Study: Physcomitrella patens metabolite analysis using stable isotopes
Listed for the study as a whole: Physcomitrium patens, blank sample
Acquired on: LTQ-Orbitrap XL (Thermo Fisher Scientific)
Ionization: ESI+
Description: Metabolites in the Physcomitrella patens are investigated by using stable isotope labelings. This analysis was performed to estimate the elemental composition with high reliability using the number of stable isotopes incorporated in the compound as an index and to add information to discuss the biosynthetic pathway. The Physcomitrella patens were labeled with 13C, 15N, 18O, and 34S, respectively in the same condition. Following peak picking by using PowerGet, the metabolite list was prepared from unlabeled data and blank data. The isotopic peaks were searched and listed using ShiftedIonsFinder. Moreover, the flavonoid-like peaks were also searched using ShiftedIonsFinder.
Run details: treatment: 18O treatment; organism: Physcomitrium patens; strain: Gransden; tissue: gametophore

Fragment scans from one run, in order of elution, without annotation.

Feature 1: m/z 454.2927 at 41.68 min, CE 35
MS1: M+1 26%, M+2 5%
436.1640|1.00
393.3128|0.05
313.3376|0.51

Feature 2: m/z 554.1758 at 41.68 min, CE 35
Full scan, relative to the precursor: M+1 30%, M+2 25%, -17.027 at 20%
538.2728|0.06
537.3304|0.04
536.3665|0.44
535.4974|0.34
534.5977|0.09
533.6049|0.04
518.8062|0.13
512.7418|0.05
509.1398|0.07
508.0926|0.12
494.3745|0.06
485.3743|0.04
472.2147|0.04
468.7377|0.05
445.1635|0.03
413.1443|0.03
370.8997|1.00
228.2550|0.03

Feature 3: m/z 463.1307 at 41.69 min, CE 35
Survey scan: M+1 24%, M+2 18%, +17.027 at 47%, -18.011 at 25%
445.7183|0.04
444.8826|1.00
429.1777|0.04
427.1997|0.06
421.7226|0.02
417.3609|0.03
399.1195|0.07
391.0526|0.02
381.9935|0.03
371.0857|0.11
297.1840|0.05
281.2217|0.02
223.1135|0.04
208.0728|0.04
207.1803|0.07
194.1443|0.07
193.0770|0.11
149.1148|0.05

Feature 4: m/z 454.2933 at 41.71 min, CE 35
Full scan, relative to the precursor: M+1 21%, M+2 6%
437.1282|0.17
436.1816|1.00
435.3303|0.10
413.1158|0.02
393.1949|0.05
314.3849|0.10
313.3147|0.62

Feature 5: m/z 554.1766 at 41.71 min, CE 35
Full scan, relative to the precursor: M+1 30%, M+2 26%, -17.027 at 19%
536.4271|0.46
535.4373|0.40
534.3072|0.04
518.9921|0.23
518.2469|0.12
517.3445|0.04
516.2166|0.03
509.2920|0.04
508.1390|0.06
473.1413|0.04
413.1958|0.04
410.8251|0.02
391.2473|0.03
371.0359|1.00
355.1421|0.08
207.2321|0.02

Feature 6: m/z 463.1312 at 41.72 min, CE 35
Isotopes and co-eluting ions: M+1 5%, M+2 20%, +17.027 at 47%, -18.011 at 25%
454.3349|0.07
445.0756|1.00
428.8791|0.04
427.1793|0.14
422.1310|0.08
416.9818|0.07
400.2969|0.06
399.3004|0.13
375.4065|0.04
371.1491|0.16
336.0357|0.08
281.2742|0.04
223.0157|0.04
208.0741|0.11
207.0057|0.10
195.1380|0.06
194.1361|0.07
193.0365|0.07

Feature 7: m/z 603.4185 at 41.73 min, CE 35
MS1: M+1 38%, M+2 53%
585.3859|0.43
583.3445|0.26
547.3882|0.12
511.4539|0.90
431.4409|0.23
421.3806|0.12
393.2277|0.39
375.4392|0.10
367.3323|0.10
301.2470|0.16
299.1876|0.09
249.2715|0.10
225.2432|0.13
223.2266|1.00
221.0795|0.25
211.0813|0.11
209.2204|0.15
183.2109|0.10

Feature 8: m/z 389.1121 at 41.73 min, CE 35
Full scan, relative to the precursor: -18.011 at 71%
371.0038|0.15
370.2146|0.03
296.9539|1.00
223.1435|0.06
166.8029|0.05
149.0502|0.11
133.0909|0.02

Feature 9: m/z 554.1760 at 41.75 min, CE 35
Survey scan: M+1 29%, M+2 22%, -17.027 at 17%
536.6538|0.12
536.0020|0.06
535.3757|0.10
518.9568|0.10
518.3423|0.03
370.9052|1.00

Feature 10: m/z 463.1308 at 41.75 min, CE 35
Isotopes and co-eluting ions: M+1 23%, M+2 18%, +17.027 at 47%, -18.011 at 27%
445.2747|1.00
444.5340|0.50
429.0862|0.09
427.0335|0.11
421.8590|0.04
416.8988|0.04
399.2448|0.14
370.9425|0.16
308.0763|0.05
296.7972|0.12
222.9655|0.07
208.0487|0.07
207.1418|0.16
195.0850|0.07
194.2124|0.12
193.1126|0.05
191.0650|0.04
149.0999|0.06

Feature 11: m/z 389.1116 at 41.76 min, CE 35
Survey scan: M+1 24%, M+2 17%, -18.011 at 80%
371.9800|0.02
370.9469|0.20
343.1455|0.03
296.9577|1.00
281.1250|0.04
223.0464|0.07
167.1207|0.05
149.0535|0.12
137.0357|0.03
133.0163|0.03

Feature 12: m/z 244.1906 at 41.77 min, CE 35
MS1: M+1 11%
227.1009|1.00
203.0509|0.03
163.1683|0.07

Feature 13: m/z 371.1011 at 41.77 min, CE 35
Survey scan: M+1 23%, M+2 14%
355.0201|1.00

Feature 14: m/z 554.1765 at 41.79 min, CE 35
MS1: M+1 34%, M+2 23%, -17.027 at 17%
536.4833|0.10
535.7552|0.17
534.6249|0.03
518.9438|0.11
518.1557|0.02
370.8938|1.00
355.0746|0.02

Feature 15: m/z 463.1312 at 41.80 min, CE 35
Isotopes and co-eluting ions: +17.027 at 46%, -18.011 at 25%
453.3386|0.07
446.9318|0.06
445.2024|1.00
444.3487|0.26
439.9187|0.07
428.8035|0.09
426.8218|0.08
421.9209|0.08
400.3943|0.08
399.0751|0.07
370.9424|0.20
364.8914|0.05
296.8516|0.18
223.1042|0.06
209.0884|0.05
208.1510|0.12
207.1490|0.08
194.2417|0.15

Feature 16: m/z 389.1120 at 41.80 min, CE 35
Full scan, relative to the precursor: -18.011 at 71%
371.0874|0.18
370.4173|0.03
296.9704|1.00
281.0757|0.03
223.1374|0.06
166.9591|0.06
149.1892|0.11

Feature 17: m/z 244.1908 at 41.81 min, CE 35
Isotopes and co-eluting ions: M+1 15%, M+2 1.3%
236.2529|0.03
230.2846|0.02
227.0667|1.00
216.2357|0.15
203.0412|0.02
198.1412|0.15
186.0900|0.02
181.2119|0.23
163.1953|0.08

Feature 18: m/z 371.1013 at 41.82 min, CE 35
355.0452|1.00

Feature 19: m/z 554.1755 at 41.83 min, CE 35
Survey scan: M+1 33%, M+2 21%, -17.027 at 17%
536.3102|0.17
535.3412|0.05
534.3469|0.03
518.7999|0.12
370.9485|1.00
355.1613|0.02

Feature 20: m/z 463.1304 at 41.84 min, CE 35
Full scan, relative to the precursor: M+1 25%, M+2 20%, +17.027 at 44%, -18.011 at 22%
448.0116|0.07
445.2314|1.00
444.5149|0.43
439.7163|0.10
429.1669|0.08
427.3888|0.09
409.6631|0.05
370.9664|0.24
347.2096|0.05
315.0611|0.05
297.2235|0.10
284.2887|0.05
223.1037|0.07
195.0749|0.09
194.1886|0.08
192.9759|0.09
191.2310|0.05
149.1118|0.07

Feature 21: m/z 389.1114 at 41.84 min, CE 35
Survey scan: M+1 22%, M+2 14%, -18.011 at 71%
371.0688|0.15
370.4389|0.05
325.2618|0.02
297.0341|1.00
281.2698|0.03
223.1913|0.07
166.8408|0.07
149.1066|0.14
133.0696|0.03

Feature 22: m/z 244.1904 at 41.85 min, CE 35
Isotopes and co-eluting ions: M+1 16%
227.1998|1.00
216.2125|0.08
198.2304|0.10
181.2272|0.15
163.1885|0.09

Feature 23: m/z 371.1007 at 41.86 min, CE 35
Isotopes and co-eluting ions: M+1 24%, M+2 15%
355.0771|1.00

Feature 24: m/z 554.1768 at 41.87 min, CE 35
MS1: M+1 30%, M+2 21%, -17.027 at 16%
536.2040|0.22
535.3018|0.04
534.6505|0.04
518.9818|0.12
518.2523|0.03
370.9630|1.00
355.2834|0.02

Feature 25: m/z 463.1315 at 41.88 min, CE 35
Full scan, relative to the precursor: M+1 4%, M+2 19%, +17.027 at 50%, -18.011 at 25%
448.3980|0.08
445.9909|0.07
445.0622|1.00
444.2321|0.23
426.6801|0.06
399.2356|0.13
371.1906|0.16
370.4570|0.05
353.2852|0.08
297.0948|0.08
223.1403|0.08
209.1107|0.08
208.2629|0.07
207.0606|0.09
195.1453|0.09
194.0389|0.12
193.0981|0.08
149.0773|0.06

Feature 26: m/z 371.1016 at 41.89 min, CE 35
355.0798|1.00

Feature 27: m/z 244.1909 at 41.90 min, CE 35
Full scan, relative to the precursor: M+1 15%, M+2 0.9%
236.0830|0.04
227.1264|1.00
216.2561|0.17
181.1827|0.18

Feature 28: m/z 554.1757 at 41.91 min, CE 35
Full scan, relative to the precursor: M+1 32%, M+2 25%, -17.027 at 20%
536.2848|0.20
535.2913|0.09
534.1690|0.02
518.9446|0.13
518.2005|0.02
370.9868|1.00
355.2040|0.03

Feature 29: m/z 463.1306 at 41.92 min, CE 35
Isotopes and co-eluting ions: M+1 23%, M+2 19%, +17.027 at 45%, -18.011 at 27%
447.7937|0.03
445.0211|1.00
444.0873|0.03
429.2271|0.06
427.0898|0.04
422.0704|0.04
421.3380|0.05
416.9789|0.04
399.3646|0.10
381.2235|0.05
370.9417|0.15
308.2694|0.04
296.7495|0.03
223.1114|0.04
209.1082|0.05
208.1799|0.05
194.1271|0.05
193.1289|0.08

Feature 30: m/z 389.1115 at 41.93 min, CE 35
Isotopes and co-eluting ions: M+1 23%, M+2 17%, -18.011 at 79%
371.0758|0.18
370.4146|0.03
342.7781|0.02
296.9588|1.00
223.1375|0.04
166.8090|0.05
149.1233|0.10
137.0773|0.02
133.0257|0.02

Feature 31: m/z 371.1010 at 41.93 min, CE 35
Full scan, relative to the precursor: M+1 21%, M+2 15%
355.0331|1.00

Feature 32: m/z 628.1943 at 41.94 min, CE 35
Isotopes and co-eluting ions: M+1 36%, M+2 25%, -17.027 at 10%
610.1053|0.21
609.0578|0.15
592.3283|0.43
587.1199|0.04
582.4218|0.05
564.0986|0.08
548.4073|0.05
444.9852|0.42
428.7006|0.05
388.8900|0.07
371.0298|1.00
355.1077|0.44
281.1849|0.05
267.1485|0.04
240.8321|0.03
223.1165|0.28
207.0957|0.17
190.9378|0.04

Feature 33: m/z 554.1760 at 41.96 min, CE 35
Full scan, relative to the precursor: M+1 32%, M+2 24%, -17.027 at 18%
536.4122|0.15
535.5671|0.13
534.5938|0.03
519.0139|0.11
518.3788|0.03
370.9279|1.00
355.1020|0.02

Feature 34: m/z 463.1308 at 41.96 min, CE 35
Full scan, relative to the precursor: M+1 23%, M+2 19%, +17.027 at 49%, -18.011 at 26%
445.1583|1.00
444.1347|0.15
428.9585|0.05
427.0219|0.09
417.0017|0.06
405.3740|0.03
400.0906|0.04
399.3636|0.05
370.9599|0.21
309.1385|0.05
209.9776|0.03
209.2452|0.04
208.0591|0.09
207.1854|0.10
195.1385|0.04
194.1211|0.07
193.0778|0.08
191.0938|0.03

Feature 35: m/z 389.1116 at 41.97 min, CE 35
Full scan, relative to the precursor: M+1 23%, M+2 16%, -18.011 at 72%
371.1159|0.17
370.3968|0.03
343.1431|0.03
296.9525|1.00
281.0337|0.03
222.9673|0.04
166.8009|0.10
149.1233|0.12
133.0302|0.02

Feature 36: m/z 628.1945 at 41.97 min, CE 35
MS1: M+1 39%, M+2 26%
609.9842|0.24
609.2886|0.05
608.5837|0.06
592.5092|0.52
581.9336|0.04
548.3690|0.04
535.4694|0.04
444.9967|0.38
429.1423|0.11
370.9435|1.00
355.0455|0.50
351.3384|0.04
296.8953|0.07
281.2672|0.04
267.1274|0.23
223.0736|0.36
207.1970|0.17
190.9836|0.08

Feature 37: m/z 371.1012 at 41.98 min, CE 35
355.0272|1.00

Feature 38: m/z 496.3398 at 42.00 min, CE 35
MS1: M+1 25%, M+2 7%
479.4504|0.21
478.3272|1.00
184.0876|0.34

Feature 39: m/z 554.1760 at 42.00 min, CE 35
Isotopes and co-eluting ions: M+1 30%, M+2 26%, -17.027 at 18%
537.3445|0.04
536.2899|0.75
535.0432|0.07
534.2535|0.06
521.0683|0.03
518.9856|0.30
518.1683|0.10
512.3788|0.04
491.2666|0.07
479.8194|0.06
415.4554|0.05
413.4758|0.06
412.2885|0.05
392.1812|0.04
374.1669|0.04
370.9106|1.00
355.1549|0.10
336.3745|0.04

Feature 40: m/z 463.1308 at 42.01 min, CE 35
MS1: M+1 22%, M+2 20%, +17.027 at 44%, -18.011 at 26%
445.7994|0.05
444.8807|1.00
429.1217|0.04
427.0610|0.12
421.9170|0.05
399.2074|0.10
389.3674|0.05
370.7146|0.14
308.2686|0.04
297.1527|0.05
238.0671|0.04
209.9524|0.04
208.0784|0.06
207.0904|0.05
194.0436|0.11
192.8449|0.11
191.0511|0.04
166.9354|0.04

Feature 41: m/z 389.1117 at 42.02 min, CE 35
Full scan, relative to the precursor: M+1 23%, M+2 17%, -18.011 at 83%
370.9407|0.24
296.9080|1.00
281.2287|0.04
223.0818|0.05
166.9427|0.09
149.1293|0.11

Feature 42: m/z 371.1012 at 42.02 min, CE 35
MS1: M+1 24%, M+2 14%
355.1002|1.00

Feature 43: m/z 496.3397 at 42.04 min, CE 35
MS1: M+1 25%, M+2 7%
479.3401|0.20
478.4209|1.00
184.1465|0.32

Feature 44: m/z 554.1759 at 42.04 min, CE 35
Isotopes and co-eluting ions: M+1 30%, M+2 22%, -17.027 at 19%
536.4583|0.51
535.8275|0.24
535.1334|0.35
534.0905|0.02
518.9680|0.24
518.3621|0.09
508.8929|0.04
507.7177|0.05
499.4585|0.04
491.2603|0.04
423.4014|0.03
414.4365|0.02
413.4551|0.04
412.4129|0.05
391.9935|0.03
370.9873|1.00
355.2728|0.03
347.2095|0.04

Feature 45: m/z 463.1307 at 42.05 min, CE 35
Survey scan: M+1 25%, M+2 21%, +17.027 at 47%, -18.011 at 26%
454.1717|0.09
445.2008|1.00
444.5182|0.29
429.2560|0.04
427.7392|0.03
427.0346|0.05
422.0310|0.11
399.0486|0.11
388.8372|0.05
370.8299|0.19
297.0254|0.08
281.2589|0.05
223.1131|0.05
209.1375|0.06
208.0964|0.07
207.2573|0.07
194.0132|0.17
193.1087|0.12

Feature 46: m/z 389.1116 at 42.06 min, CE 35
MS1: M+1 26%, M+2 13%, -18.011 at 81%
371.0866|0.15
370.4097|0.04
325.1717|0.02
296.9683|1.00
281.2197|0.02
223.1271|0.07
166.8663|0.06
149.0733|0.11
137.1466|0.02

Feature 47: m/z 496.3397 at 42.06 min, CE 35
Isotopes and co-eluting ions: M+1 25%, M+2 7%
479.4118|1.00
478.3866|0.91
185.2229|0.07
184.1244|0.55

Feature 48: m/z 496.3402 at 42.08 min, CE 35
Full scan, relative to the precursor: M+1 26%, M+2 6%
479.3793|0.17
478.3748|1.00
184.1104|0.32

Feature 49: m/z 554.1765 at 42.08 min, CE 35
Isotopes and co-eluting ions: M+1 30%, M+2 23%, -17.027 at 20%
537.5424|0.07
536.9150|0.09
536.2084|0.56
535.3812|0.27
534.0944|0.03
519.0039|0.23
518.3329|0.14
508.1131|0.03
472.7381|0.03
471.9026|0.03
413.4329|0.06
412.7318|0.09
381.3271|0.03
373.2786|0.03
371.0078|1.00
370.3123|0.07
355.1246|0.09
207.2195|0.03

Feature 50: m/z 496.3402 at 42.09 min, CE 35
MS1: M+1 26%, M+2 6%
479.3692|1.00
478.3625|0.45
185.2036|0.06
184.0903|0.38

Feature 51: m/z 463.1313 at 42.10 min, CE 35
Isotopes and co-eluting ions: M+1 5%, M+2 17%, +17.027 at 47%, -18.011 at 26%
448.2477|0.04
445.0964|1.00
444.4401|0.30
427.1822|0.11
417.1499|0.04
399.1779|0.09
371.0260|0.18
343.3699|0.04
297.0422|0.16
281.0368|0.07
267.2094|0.04
209.1407|0.08
207.1202|0.07
195.0413|0.06
194.1572|0.08
193.0034|0.09
190.9691|0.04
149.0650|0.05

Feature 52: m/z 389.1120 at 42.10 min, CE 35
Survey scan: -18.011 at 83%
370.9842|0.18
296.9551|1.00
281.1072|0.02
223.0271|0.05
166.9044|0.08
149.0211|0.12

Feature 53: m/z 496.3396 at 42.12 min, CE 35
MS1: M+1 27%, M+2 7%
479.4490|0.21
478.3745|1.00
184.0989|0.33

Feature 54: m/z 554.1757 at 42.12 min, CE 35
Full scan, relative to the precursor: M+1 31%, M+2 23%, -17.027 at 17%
545.6367|0.04
537.1443|0.06
536.2998|0.50
535.4632|0.24
534.8217|0.12
531.7561|0.03
519.3254|0.08
518.6515|0.33
512.5920|0.06
508.8441|0.09
490.2964|0.03
464.9999|0.03
429.2302|0.03
413.3633|0.05
412.2252|0.07
370.9389|1.00
355.2151|0.15
314.6680|0.03

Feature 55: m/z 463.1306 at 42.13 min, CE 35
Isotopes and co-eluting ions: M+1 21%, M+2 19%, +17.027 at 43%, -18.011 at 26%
445.0461|1.00
444.2833|0.32
427.3420|0.10
422.1507|0.10
417.2718|0.07
400.2881|0.05
399.2158|0.18
370.9716|0.19
325.2577|0.05
308.3152|0.06
296.9131|0.08
223.1694|0.07
211.9185|0.03
208.1258|0.12
207.1052|0.10
194.1032|0.09
193.1705|0.11
148.9150|0.03

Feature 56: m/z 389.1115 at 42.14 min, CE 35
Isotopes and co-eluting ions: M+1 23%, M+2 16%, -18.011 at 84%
371.2332|0.12
353.2354|0.02
297.0126|1.00
281.1572|0.03
223.0490|0.07
166.9644|0.07
149.0164|0.12
135.0753|0.02

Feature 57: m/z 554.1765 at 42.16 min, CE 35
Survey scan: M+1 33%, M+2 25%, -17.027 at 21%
536.8940|0.07
536.2158|0.63
535.1755|0.20
525.3915|0.09
523.2401|0.04
518.7833|0.51
516.2776|0.06
512.4523|0.04
509.2907|0.06
447.4203|0.03
416.3187|0.07
412.7511|0.19
375.4307|0.04
370.9668|1.00
355.0290|0.07
333.2130|0.03
297.0955|0.05
279.1815|0.04

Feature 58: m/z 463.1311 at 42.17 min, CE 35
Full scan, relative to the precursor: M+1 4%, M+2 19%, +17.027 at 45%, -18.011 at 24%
454.7318|0.06
445.8564|0.06
444.9278|1.00
429.0259|0.07
422.2284|0.07
417.0631|0.07
399.0605|0.14
381.1978|0.05
371.1429|0.18
296.9665|0.05
281.1447|0.07
223.0961|0.12
209.0864|0.12
208.2022|0.07
207.0530|0.10
195.0982|0.09
194.1053|0.11
193.0604|0.07

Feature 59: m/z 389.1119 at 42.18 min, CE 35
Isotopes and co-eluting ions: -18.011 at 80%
371.2157|0.15
343.0421|0.04
297.1292|1.00
281.2098|0.03
222.9855|0.05
166.9661|0.08
149.0870|0.16
137.1396|0.03

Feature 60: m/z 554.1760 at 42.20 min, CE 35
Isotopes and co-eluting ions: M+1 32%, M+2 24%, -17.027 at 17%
537.9184|0.03
537.0756|0.04
536.1915|0.78
535.3087|0.31
534.5240|0.07
530.6282|0.08
519.2338|0.05
518.5436|0.19
512.4587|0.07
508.4080|0.04
498.4391|0.04
494.6613|0.09
462.6556|0.05
421.7051|0.04
413.3690|0.06
412.3734|0.06
371.0876|1.00
315.1599|0.08

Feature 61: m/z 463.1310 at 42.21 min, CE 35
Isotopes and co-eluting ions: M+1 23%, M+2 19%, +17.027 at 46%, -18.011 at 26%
445.1636|1.00
444.5067|0.18
439.9371|0.04
429.0924|0.08
427.3303|0.05
421.6983|0.04
405.0497|0.03
389.1590|0.04
384.0467|0.03
371.2185|0.08
367.0267|0.03
308.3667|0.04
297.0137|0.05
208.2137|0.04
195.0731|0.04
194.1394|0.06
192.9951|0.07
149.0400|0.04

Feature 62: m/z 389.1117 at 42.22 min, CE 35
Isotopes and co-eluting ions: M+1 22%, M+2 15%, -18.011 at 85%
371.0027|0.17
297.0343|1.00
281.1185|0.03
223.1628|0.05
166.9163|0.08
149.1025|0.12

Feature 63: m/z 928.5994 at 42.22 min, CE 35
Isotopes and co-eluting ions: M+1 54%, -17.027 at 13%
910.1871|0.12
892.6085|0.05
889.8863|0.03
885.3812|0.03
882.2504|0.06
869.9918|0.04
731.4794|0.03
713.3205|0.03
600.8632|0.03
587.5114|1.00
582.7015|0.05
569.5176|0.22
531.4845|0.03
496.3189|0.03
465.1257|0.07
381.3686|0.04
335.3847|0.03
307.6786|0.04

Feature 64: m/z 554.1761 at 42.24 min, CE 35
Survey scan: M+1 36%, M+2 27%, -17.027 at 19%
536.6436|0.08
535.8215|0.19
518.9180|0.12
518.2094|0.02
370.9588|1.00
355.0674|0.02

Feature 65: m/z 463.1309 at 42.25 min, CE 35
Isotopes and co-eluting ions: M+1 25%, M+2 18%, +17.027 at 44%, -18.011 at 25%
448.1417|0.07
445.2343|1.00
444.4627|0.23
429.0037|0.09
422.2110|0.11
417.1528|0.09
403.2001|0.05
399.0289|0.19
387.1690|0.06
371.1454|0.25
223.1365|0.07
209.0792|0.07
208.0189|0.14
207.0563|0.07
195.1183|0.07
194.0434|0.15
193.1249|0.11
149.0708|0.06

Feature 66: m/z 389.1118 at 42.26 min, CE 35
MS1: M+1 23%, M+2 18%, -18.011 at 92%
370.9285|0.23
343.2184|0.03
325.2834|0.03
296.9651|1.00
281.1321|0.02
223.2142|0.07
166.9252|0.07
149.1115|0.07

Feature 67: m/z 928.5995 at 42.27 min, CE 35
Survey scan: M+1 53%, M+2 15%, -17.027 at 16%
910.3873|0.13
892.7610|0.04
892.0756|0.04
883.9671|0.08
785.0878|0.03
731.2921|0.07
725.3987|0.03
712.9543|0.03
608.5302|0.03
587.5117|1.00
578.4688|0.03
569.4357|0.13
495.4617|0.03
463.0062|0.05
447.4676|0.05
433.0523|0.04
339.3692|0.04
335.3224|0.03

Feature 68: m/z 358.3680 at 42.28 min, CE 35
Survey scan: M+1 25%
341.3911|1.00
339.3130|0.19
321.2635|0.02
313.1923|0.03
312.3642|0.03
287.9628|0.03
286.9420|0.09
286.0014|0.03
285.0332|0.02
271.1322|0.02
270.0865|0.12
269.1233|0.92
268.0750|0.19
267.0864|0.21
106.0440|0.18
102.1338|0.04

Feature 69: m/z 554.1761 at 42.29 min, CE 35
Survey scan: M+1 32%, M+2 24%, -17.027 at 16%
536.2516|0.40
535.3669|0.53
526.6097|0.04
522.4483|0.05
518.6314|0.31
517.5068|0.05
509.4039|0.06
508.4552|0.05
497.1066|0.05
495.4103|0.05
491.3470|0.05
482.4501|0.03
447.4946|0.05
419.4631|0.05
413.4014|0.08
370.9976|1.00
355.1655|0.05
335.6812|0.04

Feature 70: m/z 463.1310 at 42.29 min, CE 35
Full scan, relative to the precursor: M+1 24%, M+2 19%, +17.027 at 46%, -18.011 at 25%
448.1384|0.04
444.9938|1.00
443.5030|0.03
427.3689|0.04
421.9390|0.12
416.9724|0.03
400.4586|0.03
399.3070|0.05
371.1359|0.17
325.1468|0.04
296.9202|0.03
281.1936|0.06
223.1094|0.04
209.1422|0.07
208.1999|0.08
207.0936|0.04
194.1505|0.09
193.1687|0.15

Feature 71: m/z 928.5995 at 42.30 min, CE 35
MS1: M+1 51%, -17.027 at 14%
911.1191|0.04
892.3757|0.06
884.0236|0.04
882.0429|0.04
841.5829|0.02
766.4996|0.03
731.4381|0.06
672.3103|0.02
657.5469|0.03
595.5397|0.03
587.6069|1.00
586.9766|0.23
579.1888|0.03
578.5356|0.04
569.4776|0.08
471.9278|0.02
425.1888|0.04
311.2270|0.02

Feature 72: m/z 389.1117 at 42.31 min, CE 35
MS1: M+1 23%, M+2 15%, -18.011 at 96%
379.0696|0.02
371.9785|0.03
371.1142|0.16
297.0235|1.00
281.1307|0.03
223.1356|0.08
166.9412|0.07
149.0310|0.12
133.0772|0.03

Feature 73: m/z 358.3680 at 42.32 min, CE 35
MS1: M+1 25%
341.3965|1.00
339.2881|0.20
316.9179|0.04
315.6634|0.09
313.1071|0.03
312.3756|0.05
296.3339|0.06
295.2197|0.05
286.9895|0.10
285.9401|0.04
284.8554|0.03
271.0937|0.07
270.0891|0.18
269.0717|0.90
268.0762|0.17
267.0630|0.18
106.1131|0.16
102.1263|0.04

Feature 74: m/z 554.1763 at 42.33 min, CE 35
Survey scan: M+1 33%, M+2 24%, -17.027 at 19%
544.4635|0.03
537.0076|0.03
536.2027|0.31
535.4518|0.31
534.1090|0.04
518.8647|0.14
517.9235|0.08
464.0425|0.03
429.7933|0.04
413.3550|0.07
412.3702|0.07
411.0911|0.06
371.0472|1.00
355.1866|0.03
335.2524|0.02
334.3356|0.03
